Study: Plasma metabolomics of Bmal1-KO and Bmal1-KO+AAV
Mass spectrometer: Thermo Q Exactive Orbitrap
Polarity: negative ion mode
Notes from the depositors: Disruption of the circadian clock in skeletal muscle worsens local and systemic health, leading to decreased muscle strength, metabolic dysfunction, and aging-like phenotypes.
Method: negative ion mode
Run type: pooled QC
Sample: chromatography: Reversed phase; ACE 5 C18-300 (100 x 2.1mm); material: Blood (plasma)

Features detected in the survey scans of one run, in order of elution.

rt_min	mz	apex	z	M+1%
0.04	73.029	4.8e4	-	-
0.04	73.016	4.1e4	-	-
0.06	133.923	2.3e4	-	-
0.06	113.926	1.5e5	-	-
0.06	101.941	1.4e5	-	-
0.06	157.931	1.1e5	-	-
0.06	257.857	7.3e4	-	-
0.06	131.035	6.6e4	-	-
0.06	162.982	4.2e4	-	-
0.06	147.926	3.7e4	-	-
0.06	157.050	3.0e4	-	-
0.06	313.078	2.5e4	-	-
0.06	246.864	2.2e4	-	-
0.06	163.929	1.7e5	-	-
0.06	173.118	1.5e5	-	-
0.06	269.131	1.5e5	-	-
0.06	159.947	1.3e5	-	-
0.06	184.915	1.2e5	-	-
0.06	176.817	1.0e5	-	-
0.06	850.559	9.9e4	-	-
0.06	157.087	9.9e4	-	-
0.06	824.544	9.8e4	-	-
0.06	165.019	8.7e4	-	-
0.06	776.544	8.5e4	1	53
0.06	171.102	8.5e4	-	-
0.06	131.071	8.1e4	-	-
0.06	90.933	7.6e4	-	-
0.06	123.902	7.2e4	-	-
0.06	878.590	7.2e4	-	-
0.06	290.853	7.0e4	-	-
0.06	885.548	6.9e4	1	46
0.06	861.547	6.6e4	-	-
0.06	159.102	6.4e4	-	-
0.06	187.097	5.6e4	-	-
0.06	187.134	5.3e4	-	-
0.06	762.507	5.3e4	-	-
0.06	555.128	5.1e4	-	-
0.06	173.082	4.7e4	-	-
0.06	204.936	4.5e4	-	-
0.06	185.118	4.4e4	-	-
0.06	159.066	4.2e4	-	-
0.06	199.134	3.2e4	-	-
0.06	742.533	2.8e4	-	-
0.06	152.925	2.7e4	-	-
0.06	201.113	2.6e4	-	-
0.06	123.056	2.5e4	-	-
0.06	362.784	2.4e4	-	-
0.07	894.547	1.5e5	-	-
0.07	579.389	1.0e5	-	-
0.07	766.536	8.5e4	1	41
0.07	140.986	7.0e4	-	-
0.07	898.578	6.8e4	-	-
0.07	857.676	6.4e4	-	-
0.07	159.887	4.1e4	-	-
0.07	271.924	2.7e4	-	-
0.07	110.933	2.3e4	-	-
0.07	98.906	8.9e4	-	-
0.07	397.107	7.3e4	-	-
0.07	100.904	5.5e4	-	-
0.07	108.935	5.2e4	-	-
0.07	193.926	3.2e4	-	-
0.07	250.144	3.1e4	-	-
0.07	149.024	2.9e4	-	-
0.07	178.904	1.7e5	-	-
0.07	394.890	1.5e5	-	-
0.07	128.959	1.4e5	-	-
0.07	92.919	1.4e5	-	-
0.07	96.960	1.3e5	-	-
0.07	80.974	1.2e5	-	-
0.07	299.918	1.2e5	-	-
0.07	138.860	8.1e4	-	-
0.07	179.056	8.1e4	-	-
0.07	230.882	7.2e4	-	-
0.07	179.902	7.1e4	-	-
0.07	225.897	6.1e4	-	-
0.07	157.011	5.1e4	-	-
0.07	83.024	4.3e4	-	-
0.07	169.907	4.2e4	-	-
0.07	94.917	4.1e4	-	-
0.07	288.998	3.8e4	-	-
0.07	125.899	3.7e4	-	-
0.07	107.025	3.6e4	-	-
0.07	125.035	3.4e4	-	-
0.07	328.904	3.1e4	-	-
0.07	132.030	2.9e4	-	-
0.07	102.019	2.7e4	-	-
0.07	113.981	2.1e4	-	-
0.07	195.905	2.0e4	-	-
0.08	100.004	1.7e5	-	-
0.08	179.936	1.4e5	-	-
0.08	291.083	1.4e5	-	-
0.08	72.992	1.2e5	-	-
0.08	88.003	1.2e5	-	-
0.08	472.833	9.7e4	-	-
0.08	103.920	9.7e4	-	-
0.08	145.931	8.8e4	-	-
0.08	312.859	6.4e4	-	-
0.08	197.889	6.2e4	-	-
0.08	92.006	4.8e4	-	-
0.08	256.920	4.2e4	-	-
